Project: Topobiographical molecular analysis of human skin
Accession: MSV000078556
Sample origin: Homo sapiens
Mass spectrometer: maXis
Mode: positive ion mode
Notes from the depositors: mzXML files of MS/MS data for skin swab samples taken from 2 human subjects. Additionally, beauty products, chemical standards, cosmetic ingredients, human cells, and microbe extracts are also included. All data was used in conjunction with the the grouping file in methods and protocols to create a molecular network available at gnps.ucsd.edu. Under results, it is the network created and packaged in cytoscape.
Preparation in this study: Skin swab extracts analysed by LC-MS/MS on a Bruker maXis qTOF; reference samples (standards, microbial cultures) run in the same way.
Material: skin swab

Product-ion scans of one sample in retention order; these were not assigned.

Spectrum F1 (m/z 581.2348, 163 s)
99.0450,0.04
157.0350,0.04
167.0681,0.09
181.0519,0.08
239.0849,0.06
241.1497,0.04
246.0368,0.04
267.1564,0.08
279.1097,0.04
283.1456,0.05
337.1027,0.11
338.1103,0.07
339.1670,0.04
365.1346,1.00
366.1387,0.31
367.1351,0.06
377.0401,0.05
387.1416,0.06
422.1870,0.04
505.1212,0.04
515.5500,0.04
579.2043,0.05

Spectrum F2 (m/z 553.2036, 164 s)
119.0438,0.05
151.0734,0.06
165.1292,0.07
175.0346,0.06
181.0456,0.10
207.0568,0.06
222.0646,0.06
239.0792,0.09
255.0848,0.07
280.1602,0.05
281.1387,0.10
283.1495,0.06
307.0872,0.06
311.1455,0.08
313.1551,0.07
337.1027,1.00
337.1728,0.06
338.1042,0.19
339.1076,0.10
343.0997,0.07
383.1487,0.05
424.1500,0.06

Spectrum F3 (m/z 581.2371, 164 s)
167.0683,0.20
175.0376,0.09
207.0635,0.14
209.0741,0.07
249.1548,0.13
265.1003,0.16
267.0931,0.08
267.1603,0.11
273.0677,0.10
321.1247,0.10
323.1446,0.14
325.1646,0.09
325.1932,0.08
337.1022,0.26
338.1042,0.09
339.1763,0.09
365.1335,1.00
366.1362,0.24
417.1577,0.20
418.1525,0.09
505.0932,0.11
579.2010,0.16

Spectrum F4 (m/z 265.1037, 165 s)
108.0559,0.06
119.0496,0.06
121.0717,0.08
125.0995,0.05
127.1133,0.05
128.1082,0.04
139.1068,0.04
153.0839,0.04
156.0897,0.04
165.1266,0.05
167.0798,0.13
173.0892,0.07
175.0375,0.04
204.1495,0.04
207.0625,0.18
208.0702,0.04
220.1371,0.05
231.0943,0.05
249.1074,0.08
263.0892,0.04
263.1263,0.04
265.1017,1.00

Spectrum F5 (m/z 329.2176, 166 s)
94.0753,0.09
95.0862,0.09
98.0680,0.09
102.0633,0.10
116.0700,0.09
121.0654,0.11
133.1044,0.17
137.0952,0.15
149.0575,0.67
175.1185,0.13
185.0598,0.10
207.0636,0.10
216.1144,0.09
247.1264,0.09
248.7449,0.09
253.1367,0.12
281.1161,0.14
293.1924,0.09
297.1249,0.09
327.1377,0.11
327.2138,0.44
329.2162,1.00

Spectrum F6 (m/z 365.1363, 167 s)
118.0416,0.03
122.0408,0.04
123.0422,0.06
125.0750,0.02
151.0246,0.04
152.8798,0.03
153.0480,0.02
165.0526,0.02
167.0678,0.31
168.0735,0.08
185.1085,0.03
207.0638,0.06
226.0841,0.03
229.0484,0.03
261.1339,0.03
265.0973,0.03
301.1378,0.02
313.1021,0.04
333.1366,0.04
345.1265,0.04
363.1340,0.06
365.1345,1.00

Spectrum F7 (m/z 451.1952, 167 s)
150.0658,0.07
167.0711,0.11
182.0886,0.12
193.0826,0.08
196.1097,0.07
209.1135,0.10
218.1005,0.07
222.0704,0.13
233.0808,0.17
235.0712,0.09
236.1311,0.08
239.0867,1.00
239.1190,0.07
251.0895,0.08
281.1127,0.08
284.1107,0.08
312.1281,0.12
329.1366,0.11
330.1446,0.08
347.1449,0.33
348.1505,0.08
421.1844,0.25

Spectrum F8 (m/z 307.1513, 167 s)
99.0410,0.10
106.0462,0.08
108.0848,0.09
118.0610,0.07
137.0229,0.12
143.9458,0.08
167.0609,0.12
174.0347,0.08
193.1216,0.09
195.0271,0.07
201.1083,0.16
202.1319,0.09
205.1250,0.07
207.0544,0.09
209.1135,0.09
251.1191,0.12
255.0651,0.08
273.1837,0.08
286.0746,0.08
287.0472,0.08
290.1370,0.11
307.1513,1.00

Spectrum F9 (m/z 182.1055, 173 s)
107.0693,0.11
129.0210,0.02
149.0485,0.02
154.0742,0.06
163.0255,0.02
163.1318,1.00
164.1353,0.11
165.1374,0.02
175.0611,0.02
182.1053,0.61

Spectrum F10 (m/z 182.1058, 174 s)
101.0955,0.02
107.0686,0.13
111.0103,0.02
113.0271,0.03
129.0212,0.04
154.0736,0.08
163.1318,1.00
164.1348,0.10
175.0630,0.02
180.1555,0.02
182.1055,0.92

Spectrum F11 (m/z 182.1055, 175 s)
97.0607,0.02
100.9896,0.03
101.0934,0.04
107.0690,0.17
121.0968,0.02
123.1155,0.02
125.0929,0.02
129.0219,0.03
131.0355,0.03
141.9574,0.02
145.0190,0.02
151.0711,0.03
154.0741,0.03
160.0763,0.04
163.0246,0.05
163.1316,1.00
164.1352,0.15
165.0876,0.04
165.1350,0.02
182.1043,0.36

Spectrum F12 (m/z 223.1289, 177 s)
98.9739,0.03
103.0520,0.03
106.0709,0.03
107.0478,0.03
119.0857,0.03
128.0609,0.03
129.0224,0.03
133.0595,0.03
151.0747,0.03
163.1290,0.08
182.0674,0.03
195.1413,0.03
200.0515,0.04
201.0792,0.03
207.1398,0.03
209.0851,0.03
214.1181,0.08
216.1117,0.03
218.0685,0.03
219.1150,0.04
221.1119,0.03
223.1286,1.00

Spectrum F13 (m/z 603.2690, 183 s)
151.0783,0.06
165.0229,0.04
191.0370,0.05
197.0816,0.05
207.0620,0.06
209.0479,0.18
227.0580,0.29
228.0599,0.07
245.0676,0.37
263.0777,0.16
265.1049,0.07
265.1387,0.04
307.1585,0.05
309.1311,0.05
359.1103,0.04
366.1339,0.04
378.6594,0.04
401.1572,0.04
415.1620,1.00
416.1628,0.17
417.1697,0.06
433.1724,0.04

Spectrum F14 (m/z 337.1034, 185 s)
110.0303,0.05
119.0178,0.06
124.0167,0.05
139.9781,0.05
146.0982,0.05
151.0759,0.06
161.0844,0.05
163.0891,0.06
166.0758,0.05
179.0777,0.05
187.1020,0.06
189.1171,0.05
193.1548,0.05
237.1466,0.05
247.0920,0.06
255.1033,0.07
258.0874,0.05
271.1366,0.05
283.1815,0.07
335.1518,0.06
335.1801,0.08
337.1027,1.00

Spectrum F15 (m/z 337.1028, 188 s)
107.0848,0.05
108.0477,0.04
120.0809,0.06
143.1027,0.04
149.1006,0.04
163.1349,0.04
167.0330,0.05
169.0277,0.04
188.0824,0.05
189.0598,0.05
192.1037,0.06
207.0632,0.04
225.0016,0.05
225.1089,0.05
231.1385,0.04
233.0923,0.04
244.1166,0.05
252.1210,0.05
279.1896,0.04
316.0643,0.07
335.1783,0.31
337.1029,1.00

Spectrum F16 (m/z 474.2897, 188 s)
103.0745,0.08
133.0846,0.06
147.1010,0.12
149.0580,0.05
191.1286,0.05
193.0946,0.06
201.1214,0.06
205.1053,0.08
217.1079,0.13
249.1293,0.10
261.1304,0.07
267.1498,0.06
279.1324,0.10
280.1349,0.04
297.1473,0.11
365.1674,0.07
366.1720,0.05
429.2678,0.20
430.2698,0.06
457.2579,0.07
471.2404,0.05
474.2873,1.00

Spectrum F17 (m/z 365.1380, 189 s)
107.0765,0.03
123.0421,0.02
148.0972,0.02
149.0545,0.02
157.0603,0.02
167.0669,0.04
187.0667,0.03
207.0774,0.02
209.0965,0.03
215.0963,0.02
221.0881,0.03
243.0967,0.04
248.1370,0.06
249.1384,0.05
271.1165,0.03
272.0897,0.02
305.1827,0.02
320.2879,0.03
321.1075,0.03
363.2149,0.04
363.2592,0.03
365.1355,1.00

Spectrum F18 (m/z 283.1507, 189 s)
101.0616,0.03
117.0716,0.03
127.0730,0.03
153.0678,0.05
153.0889,0.03
154.0719,0.03
161.0593,0.05
161.0971,0.04
164.0784,0.03
181.0593,0.03
193.1218,0.03
197.0965,0.03
234.0737,0.03
243.0864,0.04
247.2359,0.03
253.0843,0.15
259.0882,0.03
265.1409,0.04
269.1353,0.07
281.1314,0.07
281.1718,0.03
283.1498,1.00

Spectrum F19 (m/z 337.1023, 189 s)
111.0483,0.03
116.0606,0.04
137.0510,0.04
139.0740,0.03
143.0480,0.04
150.0538,0.03
151.0701,0.04
154.9740,0.04
177.1117,0.03
185.1302,0.03
198.1494,0.03
215.1132,0.05
233.1135,0.04
244.1135,0.03
273.1467,0.04
281.1296,0.04
283.1505,0.11
301.1583,0.04
317.1078,0.03
334.6894,0.04
335.1819,0.13
337.1026,1.00

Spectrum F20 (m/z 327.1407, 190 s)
133.0861,0.04
147.9859,0.04
159.1148,0.04
163.1095,0.06
165.0220,0.04
165.0628,0.07
192.1008,0.04
199.0740,0.04
203.1424,0.05
263.0748,0.04
267.0952,0.04
285.2784,0.07
291.1797,0.06
291.2007,0.05
293.1673,0.06
294.1681,0.05
295.1854,0.06
303.2842,0.06
307.1902,0.04
325.1584,0.09
325.1964,0.20
327.1395,1.00

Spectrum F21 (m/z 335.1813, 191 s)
91.0532,0.12
106.0360,0.11
117.0646,0.11
135.0844,0.11
149.0594,0.31
149.8955,0.11
150.0614,0.31
151.0686,0.14
157.0650,0.20
165.0884,0.10
183.1042,0.13
189.0406,0.12
190.1247,0.10
229.0967,0.11
237.0457,0.11
255.1034,0.12
260.1742,0.11
272.1028,0.11
293.0956,0.12
317.0758,0.11
333.1199,0.15
335.1831,1.00

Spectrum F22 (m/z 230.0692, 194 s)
96.0545,0.05
105.0318,0.33
106.0339,0.05
107.0436,0.04
120.9560,0.04
137.0090,0.05
149.0579,1.00
150.0617,0.12
175.1117,0.08
178.9984,0.07
179.1096,0.05
186.9552,0.05
193.1222,0.10
195.1050,0.05
200.0907,0.05
201.0734,0.06
210.1518,0.07
211.0926,0.60
212.0957,0.10
213.1012,0.09
220.1017,0.05
230.0713,0.17

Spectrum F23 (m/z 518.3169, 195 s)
127.0393,0.10
147.0985,0.14
149.0593,0.09
161.9992,0.09
177.0799,0.11
179.0351,0.07
181.0430,0.11
191.0358,0.07
191.1293,0.14
194.1398,0.07
214.9848,0.07
222.1328,0.08
233.0708,0.13
307.1552,0.18
309.1692,0.08
317.1359,0.09
323.1441,0.07
411.1809,0.07
473.2958,0.17
498.9915,0.09
501.2903,0.08
518.3140,1.00

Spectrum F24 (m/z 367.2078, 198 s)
119.0859,0.03
125.0395,0.03
135.0790,0.06
167.0663,0.04
183.0954,0.03
195.0976,0.05
223.0959,0.03
227.1418,0.04
243.0966,0.05
247.0827,0.03
251.1250,0.28
252.1260,0.07
265.1380,0.03
293.1363,0.03
305.2088,0.03
308.1613,0.03
309.1669,0.16
309.2082,0.03
349.1881,0.04
365.1340,1.00
365.1923,0.21
367.2068,0.52

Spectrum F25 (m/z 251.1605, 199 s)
95.0458,0.03
105.0678,0.04
106.0667,0.03
110.0657,0.03
116.0627,0.03
127.1088,0.03
139.0740,0.03
149.0582,0.03
163.1120,0.04
169.0974,0.03
175.1447,0.03
180.1381,0.04
189.1171,0.03
205.9203,0.04
209.1625,0.05
229.0685,0.05
232.1632,0.03
232.7917,0.03
233.1490,0.05
249.1102,0.07
249.1437,0.08
251.1602,1.00

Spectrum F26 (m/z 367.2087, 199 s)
128.0767,0.03
133.0975,0.06
205.1165,0.04
207.1088,0.04
236.1343,0.03
244.0947,0.04
247.2389,0.03
251.1229,0.15
252.1327,0.04
265.1375,0.05
267.1308,0.04
291.1551,0.09
293.1342,0.06
309.1643,0.13
333.1706,0.06
340.1490,0.04
349.1998,0.05
351.2121,0.04
352.2300,0.06
365.1354,1.00
365.1920,0.11
367.2079,0.59

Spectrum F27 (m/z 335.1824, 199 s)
141.0906,0.09
147.1189,0.09
149.0609,0.12
150.0648,0.15
151.1003,0.09
153.9830,0.09
155.1002,0.13
160.0817,0.09
161.0895,0.08
165.0781,0.09
181.0385,0.08
207.1145,0.08
229.0741,0.09
242.0953,0.10
261.1499,0.10
267.0301,0.09
273.0860,0.11
279.1209,0.10
303.1298,0.14
333.1271,0.13
333.1638,0.32
335.1808,1.00

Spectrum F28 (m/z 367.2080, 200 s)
110.9770,0.04
135.1241,0.03
149.0520,0.03
155.0656,0.03
159.0771,0.03
165.0880,0.03
183.0980,0.05
195.0982,0.03
209.1145,0.04
247.1362,0.03
251.1252,0.21
252.1311,0.07
265.1441,0.03
267.1559,0.05
272.1027,0.03
304.0672,0.03
309.1631,0.19
310.1670,0.03
349.1959,0.04
365.1334,1.00
365.1927,0.24
367.2072,0.47

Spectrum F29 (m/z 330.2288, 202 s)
95.0850,0.07
105.0328,0.13
121.1004,0.10
123.0951,0.08
149.0584,1.00
150.0616,0.15
155.0347,0.09
167.1386,0.16
173.0421,0.09
177.0500,0.09
191.0551,0.12
209.0667,0.10
212.0351,0.12
225.1103,0.10
232.0813,0.08
277.1758,0.11
279.1363,0.09
285.1176,0.08
289.1306,0.10
293.1707,0.10
295.1577,0.08
305.1004,0.15

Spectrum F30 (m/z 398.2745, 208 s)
103.0746,0.32
104.0788,0.02
105.0341,0.02
117.0887,0.06
129.0896,0.20
133.0857,0.09
147.1002,0.31
148.1024,0.06
150.0611,0.02
155.1077,0.04
173.1160,0.19
174.1162,0.02
177.1124,0.08
185.1109,0.06
191.1263,0.07
217.1451,0.04
235.1541,0.03
241.0727,0.03
369.1335,0.02
381.2470,0.15
382.2472,0.07
398.2724,1.00

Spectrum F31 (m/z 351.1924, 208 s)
105.0312,0.24
139.0386,0.44
142.0771,0.24
149.0918,0.24
154.1216,0.61
169.0872,0.25
170.0500,0.37
171.0638,1.00
181.1325,0.39
184.0984,0.40
193.1218,0.45
209.0649,0.26
220.0665,0.26
225.1122,0.66
251.1581,0.28
253.1043,0.49
266.1181,0.28
275.1251,0.32
307.1606,0.31
315.1883,0.28
349.1596,0.63
349.1962,0.86

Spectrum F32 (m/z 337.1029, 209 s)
133.1006,0.04
137.0859,0.03
140.9797,0.03
155.1062,0.03
175.0779,0.03
177.0430,0.04
179.1017,0.03
180.0529,0.04
203.1465,0.03
211.1195,0.03
221.1354,0.03
227.1430,0.03
234.1345,0.03
240.1074,0.03
251.1244,0.03
253.1163,0.04
296.0979,0.03
303.2151,0.04
309.0765,0.03
334.1695,0.03
335.1806,0.20
337.1031,1.00

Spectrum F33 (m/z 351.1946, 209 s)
93.0331,0.23
113.0243,0.23
123.0439,0.25
127.0376,0.27
133.0624,0.40
139.0357,0.80
154.1208,0.48
167.0690,0.23
167.1024,0.25
170.0556,0.71
171.0630,0.83
181.1325,1.00
189.1200,0.23
191.1074,0.23
209.1051,0.27
217.1227,0.34
222.1210,0.26
225.1103,0.80
239.1143,0.25
297.1080,0.28
349.1574,0.39
349.1992,0.93

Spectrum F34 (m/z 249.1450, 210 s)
117.0674,0.05
133.9660,0.04
147.8167,0.05
155.0582,0.05
155.1011,0.04
171.0811,0.05
173.1269,0.05
175.0423,0.05
177.0059,0.05
181.0733,0.04
191.1074,0.05
193.1201,0.05
199.0264,0.04
210.0809,0.04
218.1066,0.05
229.0748,0.04
231.0992,0.04
232.1371,0.04
234.0433,0.04
238.1091,0.05
247.0860,0.08
249.1441,1.00

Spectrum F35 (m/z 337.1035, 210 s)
93.0580,0.03
96.0448,0.03
102.0714,0.02
131.0003,0.02
133.0471,0.02
147.0681,0.02
151.0784,0.03
155.1028,0.03
167.1049,0.02
175.0408,0.03
233.1125,0.03
244.1228,0.03
247.0996,0.02
248.0945,0.03
249.1246,0.03
249.1466,0.05
301.1442,0.03
319.1965,0.03
335.1078,0.03
335.1435,0.02
335.1793,0.21
337.1041,1.00

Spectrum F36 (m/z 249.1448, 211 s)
94.0657,0.08
105.0318,0.10
124.9884,0.09
133.0961,0.09
137.0580,0.10
146.0416,0.10
152.0379,0.09
160.0793,0.09
167.0715,0.09
186.0973,0.08
191.0580,0.08
195.1024,0.09
201.0989,0.10
208.0887,0.08
210.0377,0.10
211.0965,0.08
212.1029,0.09
217.9158,0.09
217.9628,0.10
247.0883,0.16
247.1307,0.14
249.1446,1.00

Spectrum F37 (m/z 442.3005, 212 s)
103.0755,0.11
107.0498,0.03
129.0889,0.10
133.0848,0.06
147.0987,0.07
148.1009,0.03
161.1170,0.04
173.1168,0.13
177.1107,0.05
181.0895,0.04
217.1406,0.04
221.1306,0.03
233.0795,0.04
233.1485,0.07
234.0842,0.04
235.1519,0.04
265.1590,0.03
307.1656,0.03
323.2069,0.04
425.2679,0.16
426.2764,0.03
442.2999,1.00

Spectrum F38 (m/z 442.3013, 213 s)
103.0748,0.15
104.0799,0.03
129.0891,0.11
133.0839,0.07
147.1003,0.18
148.1024,0.03
153.0882,0.02
173.1164,0.14
177.1116,0.04
191.1250,0.04
217.1409,0.04
221.1357,0.03
233.0763,0.02
235.1501,0.03
253.1639,0.04
279.1728,0.03
329.2162,0.03
391.2039,0.03
425.2735,0.19
439.2420,0.02
440.2343,0.02
442.2997,1.00

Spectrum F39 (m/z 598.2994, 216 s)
105.0699,0.04
109.1002,0.06
124.9986,0.16
135.0845,0.05
159.0873,0.04
171.0369,0.04
181.0521,0.04
184.0711,0.54
187.0288,0.04
191.0631,0.05
263.1653,0.04
301.2105,0.04
331.8694,0.05
391.2354,0.05
408.1552,0.05
444.1914,0.05
451.1828,0.04
515.1985,0.04
595.3555,0.07
596.3411,0.05
596.7795,0.04
598.2958,1.00

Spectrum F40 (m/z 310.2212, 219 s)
103.0749,0.41
125.0982,0.14
127.0726,0.18
136.0822,0.14
141.0883,0.13
147.1005,1.00
151.1078,0.12
155.1015,0.20
165.1255,0.14
193.1570,0.14
202.1117,0.14
219.1355,0.13
251.0952,0.23
252.1045,0.14
255.1687,0.12
257.1835,0.22
273.1801,0.14
291.1880,0.18
293.2052,0.26
308.1917,0.13
308.2171,0.16
310.2184,0.18

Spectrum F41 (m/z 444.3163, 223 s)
103.0735,0.09
129.0936,0.08
131.1039,0.22
135.0959,0.10
147.1028,0.11
165.0884,0.10
175.1280,0.28
177.1116,0.13
191.1250,0.23
215.1382,0.10
219.1539,0.11
221.1502,0.07
227.1269,0.14
245.1311,0.16
263.1845,0.10
279.1763,0.10
333.2361,0.07
344.1577,0.07
357.1277,0.07
385.2443,0.12
427.2869,0.19
444.3189,1.00

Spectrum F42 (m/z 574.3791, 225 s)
93.0676,0.03
103.0721,0.09
107.0478,0.03
135.1145,0.03
147.0996,0.11
173.1102,0.04
191.1283,0.06
211.1571,0.03
212.1029,0.03
309.1826,0.04
323.2044,0.04
337.1010,0.04
342.1358,0.03
360.2153,0.03
365.1311,0.10
435.2073,0.03
503.3371,0.04
521.3018,0.04
557.3467,0.05
558.3329,0.04
571.2669,0.03
574.3792,1.00

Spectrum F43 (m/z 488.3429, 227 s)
103.0753,0.06
131.1066,0.18
133.0862,0.05
143.1052,0.08
147.0983,0.07
161.1008,0.05
175.1328,0.09
176.1351,0.04
181.0949,0.04
191.1297,0.10
207.0947,0.04
291.1582,0.06
323.1989,0.05
334.7114,0.04
417.2620,0.06
453.2865,0.05
455.2283,0.08
471.2691,0.06
471.3107,0.11
473.3234,0.06
485.2098,0.05
488.3402,1.00

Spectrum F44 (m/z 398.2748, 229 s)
103.0749,0.62
104.0784,0.05
107.0477,0.05
117.0873,0.15
143.1048,0.06
147.1000,0.67
148.1024,0.10
155.1085,0.04
191.1219,0.07
193.0830,0.05
202.1178,0.05
203.0658,0.04
215.0664,0.04
219.1517,0.04
264.1173,0.06
283.1544,0.07
284.2148,0.05
291.1206,0.05
331.1523,0.05
365.1895,0.05
396.2154,0.05
398.2731,1.00

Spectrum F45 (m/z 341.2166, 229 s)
97.0625,0.06
103.0733,0.12
105.0328,0.34
109.0627,0.06
133.0851,0.16
134.0856,0.05
147.0957,0.08
148.9306,0.05
161.0567,0.06
163.0743,1.00
164.0749,0.14
167.0689,0.06
177.1123,0.06
182.0860,0.06
223.1298,0.09
224.0903,0.05
243.1204,0.06
254.1706,0.06
305.1740,0.07
307.1847,0.06
325.1953,0.05
339.1153,0.05

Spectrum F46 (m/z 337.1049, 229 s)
105.0685,0.03
128.0767,0.03
131.0844,0.03
133.0608,0.03
165.0245,0.03
167.0676,0.03
181.0867,0.03
189.1199,0.05
199.1609,0.03
207.1489,0.03
212.9897,0.03
217.0520,0.03
223.1282,0.03
252.1619,0.03
254.0185,0.03
266.1115,0.03
274.0838,0.03
276.1250,0.03
279.0665,0.03
319.0401,0.03
335.1796,0.23
337.1033,1.00

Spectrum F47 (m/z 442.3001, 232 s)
93.0696,0.05
103.0734,0.30
109.0275,0.06
117.0904,0.05
146.1296,0.05
147.0998,0.32
148.1027,0.08
157.0725,0.05
161.1199,0.05
166.0862,0.05
171.1209,0.05
177.1152,0.08
191.1230,0.12
215.0242,0.07
227.0611,0.05
238.1092,0.05
251.1591,0.07
255.1321,0.05
279.1785,0.07
287.1621,0.05
305.1848,0.05
442.3002,1.00

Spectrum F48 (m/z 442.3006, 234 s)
103.0749,0.31
124.1209,0.03
129.0936,0.04
133.0868,0.03
147.0996,0.31
157.0327,0.03
161.1162,0.03
177.1082,0.05
191.1280,0.05
193.1233,0.04
223.0911,0.04
225.0792,0.03
251.1643,0.06
261.1102,0.07
267.0921,0.03
275.1150,0.04
279.1764,0.05
309.2130,0.04
327.1812,0.04
409.2671,0.04
425.2707,0.06
442.2989,1.00

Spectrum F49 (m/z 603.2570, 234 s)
103.0500,0.05
162.0449,0.06
221.1000,0.06
261.1090,0.17
277.0849,0.05
302.0754,0.06
318.2029,0.05
340.8537,0.05
358.1957,0.05
364.9552,0.05
365.1339,1.00
366.1399,0.32
367.1413,0.11
378.1686,0.05
392.2256,0.06
404.1724,0.05
432.2635,0.06
434.2333,0.05
487.1518,0.05
583.2769,0.06
587.3558,0.05
603.2499,0.27

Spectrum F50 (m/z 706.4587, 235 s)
123.0776,0.09
133.0638,0.22
164.0801,0.13
165.0681,0.11
175.1040,0.11
181.0513,0.18
191.1405,0.12
205.1025,0.10
231.1356,0.09
322.1160,0.12
365.1352,1.00
366.1393,0.28
391.1981,0.10
421.2688,0.12
423.2598,0.09
481.2837,0.11
521.6219,0.10
542.1860,0.09
545.3340,0.10
549.3370,0.12
557.0872,0.09
601.3391,0.12

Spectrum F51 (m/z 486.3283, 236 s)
91.0514,0.15
103.0744,0.14
119.0794,0.07
131.0846,0.07
137.0604,0.07
147.0990,0.28
149.0973,0.07
157.0950,0.08
161.1187,0.07
166.0478,0.08
183.1339,0.08
191.0690,0.12
199.1526,0.07
230.0155,0.07
232.1220,0.07
251.1560,0.10
267.1528,0.09
279.1797,0.10
342.1248,0.07
354.2407,0.10
445.1179,0.08
486.3260,1.00

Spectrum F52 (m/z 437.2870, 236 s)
91.0533,0.07
123.0423,0.07
123.0820,0.08
191.0662,0.08
209.0811,0.07
215.1220,0.14
217.1377,0.07
219.0826,0.07
223.0941,0.07
227.1270,0.19
239.0876,0.11
246.1431,0.08
253.1433,0.07
268.0854,0.08
292.1360,0.08
311.2090,0.08
394.0917,0.08
404.2323,0.07
417.2234,0.10
435.2397,0.32
435.2601,0.30
437.2851,1.00

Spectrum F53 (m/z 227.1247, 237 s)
97.0646,0.04
109.1001,0.11
119.0851,0.04
127.1121,0.04
131.0458,0.04
140.1147,0.04
142.9957,0.04
145.1003,0.04
145.9253,0.04
149.0563,0.09
151.1093,0.04
152.1041,0.04
154.0794,0.04
160.0516,0.04
174.1266,0.04
183.0639,0.04
189.1254,0.04
206.0517,0.04
209.1518,0.12
217.1182,0.04
225.0821,0.04
227.1232,1.00

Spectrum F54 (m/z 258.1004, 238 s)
105.0321,0.28
106.0346,0.04
163.0738,1.00
164.0770,0.18
165.0795,0.03
197.0096,0.04
239.1266,0.31
240.1286,0.10
258.0995,0.42

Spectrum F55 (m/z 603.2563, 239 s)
99.0391,0.03
146.1031,0.03
159.1173,0.03
186.0104,0.03
199.1138,0.03
202.0642,0.03
251.0487,0.03
261.1084,0.30
262.1084,0.04
293.2107,0.04
295.1680,0.03
299.1470,0.03
351.0967,0.03
363.1755,0.03
365.1340,1.00
366.1390,0.21
367.1403,0.07
367.1705,0.03
487.5378,0.03
548.1693,0.03
595.2114,0.03
603.2582,0.04

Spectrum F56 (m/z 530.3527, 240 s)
103.0750,0.11
125.0973,0.05
133.0849,0.07
147.1015,0.29
148.1037,0.07
150.9823,0.06
171.0997,0.07
197.0147,0.05
203.1509,0.05
235.1584,0.08
261.1070,0.12
279.1692,0.06
289.1380,0.06
293.1326,0.06
293.1725,0.09
296.1825,0.05
311.0579,0.08
323.0835,0.07
457.1779,0.07
495.2881,0.06
528.2014,0.05
530.3508,1.00

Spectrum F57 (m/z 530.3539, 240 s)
103.0744,0.13
133.0815,0.10
147.0986,0.16
171.1008,0.12
210.1198,0.04
224.1918,0.04
241.0757,0.04
246.0838,0.04
261.1095,0.13
283.1531,0.04
291.1154,0.05
291.1566,0.05
319.1077,0.04
367.2679,0.06
399.2590,0.04
415.1646,0.05
425.2320,0.04
473.3535,0.05
513.3327,0.04
527.2036,0.05
527.3242,0.05
530.3521,1.00

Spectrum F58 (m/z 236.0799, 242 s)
100.9905,0.03
105.0318,0.17
111.0417,0.04
113.0585,0.02
117.0903,0.04
123.0098,0.02
123.0431,0.03
124.0455,0.02
139.0044,0.04
141.0218,0.02
145.0141,0.04
155.0686,0.05
157.0157,0.02
163.0259,0.02
163.0744,0.64
167.0009,0.02
181.0359,0.02
185.0511,0.02
203.0159,0.02
214.0841,0.05
219.1477,0.02
236.0797,1.00

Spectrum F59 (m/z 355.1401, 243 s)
145.0146,0.02
155.0687,0.09
159.0632,0.02
163.0251,0.04
181.0600,0.03
214.0852,0.03
229.0744,0.02
236.0791,1.00
237.0803,0.06
238.0765,0.03
247.0824,0.02
261.1318,0.02
273.0618,0.09
274.0637,0.02
291.0745,0.02
353.1890,0.03
355.1404,0.10

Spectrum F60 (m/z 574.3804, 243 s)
103.0745,0.08
139.0741,0.04
141.1130,0.06
147.0985,0.07
163.0729,0.04
179.0052,0.06
205.1310,0.04
244.0696,0.06
261.1092,0.34
262.1127,0.06
333.1578,0.05
337.1046,0.41
359.0843,0.06
367.1272,0.04
377.2259,0.05
383.1414,0.04
433.2032,0.05
434.2197,0.04
460.1503,0.04
499.3148,0.05
517.3239,0.04
574.3779,1.00
